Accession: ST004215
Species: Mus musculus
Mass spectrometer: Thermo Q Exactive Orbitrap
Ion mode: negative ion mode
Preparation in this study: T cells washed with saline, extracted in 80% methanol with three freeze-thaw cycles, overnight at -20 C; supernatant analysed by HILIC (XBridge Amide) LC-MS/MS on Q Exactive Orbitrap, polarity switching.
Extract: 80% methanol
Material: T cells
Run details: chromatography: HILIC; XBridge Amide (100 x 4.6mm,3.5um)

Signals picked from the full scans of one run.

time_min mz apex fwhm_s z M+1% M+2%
14.68 89.0476 2.1e5 7 - - -
14.68 89.0334 1.1e5 15 - - -
14.68 114.0197 1.1e5 461 - - -
14.68 131.0760 5.9e4 25 - - -
14.68 87.0453 2.8e4 81 - - -
14.71 131.0842 2.2e5 47 - - -
14.71 94.9904 1.0e5 417 - - -
14.74 89.0154 8.6e4 10 - - -
14.74 89.0168 8.0e4 7 - - -
14.74 116.0858 3.9e4 66 - - -
14.74 99.0086 2.8e4 17 - - -
14.76 147.0451 8.0e4 124 - - -
14.79 130.0824 5.6e5 45 - - -
14.79 130.0475 2.1e5 81 - - -
14.79 104.0352 1.7e5 401 - - -
14.79 180.0666 1.1e5 387 - - -
14.79 141.0113 8.6e4 109 - - -
14.79 131.0662 6.2e4 82 - - -
14.79 72.9932 2.9e4 59 - - -
14.82 131.0349 2.3e5 35 - - -
14.82 99.0199 5.2e4 47 - - -
14.82 85.0298 4.8e4 29 - - -
14.82 157.1233 4.1e4 121 - - -
14.82 207.0509 3.9e4 61 - - -
14.82 156.0778 3.8e4 20 - - -
14.82 100.0402 3.6e4 19 - - -
14.85 112.0516 3.5e4 51 - - -
14.85 185.1183 3.5e4 13 - - -
14.85 206.0821 3.1e4 74 - - -
14.85 155.0713 3.1e4 29 - - -
14.88 92.0346 5.7e5 24 - - -
14.88 89.0018 2.6e5 29 - - -
14.88 147.0662 1.1e5 455 - - -
14.88 131.0762 6.0e4 17 - - -
14.88 86.0250 3.8e4 25 - - -
14.88 183.1390 3.6e4 25 - - -
14.90 131.0926 1.3e5 32 - - -
14.90 118.9998 4.3e4 158 - - -
14.90 293.1253 3.5e4 51 - - -
14.90 200.1292 2.8e4 7 - - -
14.93 130.0700 9.5e4 15 - - -
14.93 618.6744 5.7e4 19 - - -
14.93 172.0615 3.4e4 81 - - -
14.93 145.0408 3.4e4 51 - - -
14.93 78.9861 3.0e4 37 - - -
14.96 130.1263 1.9e5 39 - - -
14.96 129.0508 7.3e4 157 - - -
14.96 90.0305 5.3e4 7 - - -
14.96 99.0086 3.7e4 10 - - -
14.96 167.0461 3.5e4 42 - - -
14.96 124.0511 2.7e4 67 - - -
14.99 120.0383 5.2e5 13 - - -
14.99 89.0469 2.4e5 15 - - -
14.99 131.0349 2.1e5 13 - - -
14.99 89.0343 1.5e5 10 - - -
14.99 183.0774 1.1e5 317 - - -
14.99 142.0872 5.7e4 135 - - -
14.99 178.0509 3.6e4 27 - - -
15.02 234.1078 3.2e4 24 - - -
15.05 61.9882 1.4e5 398 - - -
15.07 173.0044 3.3e4 37 - - -
15.10 129.0193 1.2e5 96 - - -
15.10 160.0615 7.7e4 328 - - -
15.10 326.1106 6.0e4 227 - - -
15.10 88.9377 4.8e4 35 - - -
15.10 163.0804 3.5e4 12 - - -
15.10 94.0298 3.3e4 61 - - -
15.13 92.0345 5.5e5 7 - - -
15.13 116.0677 1.6e5 32 - - -
15.13 119.0306 9.1e4 93 - - -
15.13 131.0662 6.2e4 17 - - -
15.13 134.9435 5.0e4 14 - - -
15.13 131.1113 2.8e4 78 - - -
15.16 187.1087 1.1e5 427 - - -
15.19 87.0202 1.2e5 458 - - -
15.19 116.0771 1.2e5 59 - - -
15.19 137.9963 3.0e4 20 - - -
15.21 130.0827 4.6e5 24 - - -
15.21 90.0307 5.1e4 27 - - -
15.21 89.0434 4.5e4 22 - - -
15.21 293.1757 3.2e4 69 - - -
15.24 130.0938 2.4e5 229 - - -
15.24 116.0751 1.5e5 185 - - -
15.24 89.0374 4.4e4 15 - - -
15.24 158.0610 3.3e4 35 - - -
15.24 249.1355 3.3e4 25 - - -
15.24 138.0562 2.8e4 34 - - -
15.27 131.0349 2.0e5 10 - - -
15.27 130.1282 1.7e5 12 - - -
15.27 174.0885 2.8e4 61 - - -
15.30 89.0147 1.3e5 14 - - -
15.30 116.1060 5.5e4 8 - - -
15.30 116.0572 3.2e4 61 - - -
15.33 128.0405 3.8e4 10 - - -
15.33 131.0542 3.6e4 32 - - -
15.36 92.0346 5.2e5 14 - - -
15.36 60.0198 4.7e4 8 - - -
15.38 227.1400 1.4e5 410 - - -
15.38 130.0968 1.1e5 39 - - -
15.38 140.0353 6.2e4 129 - - -
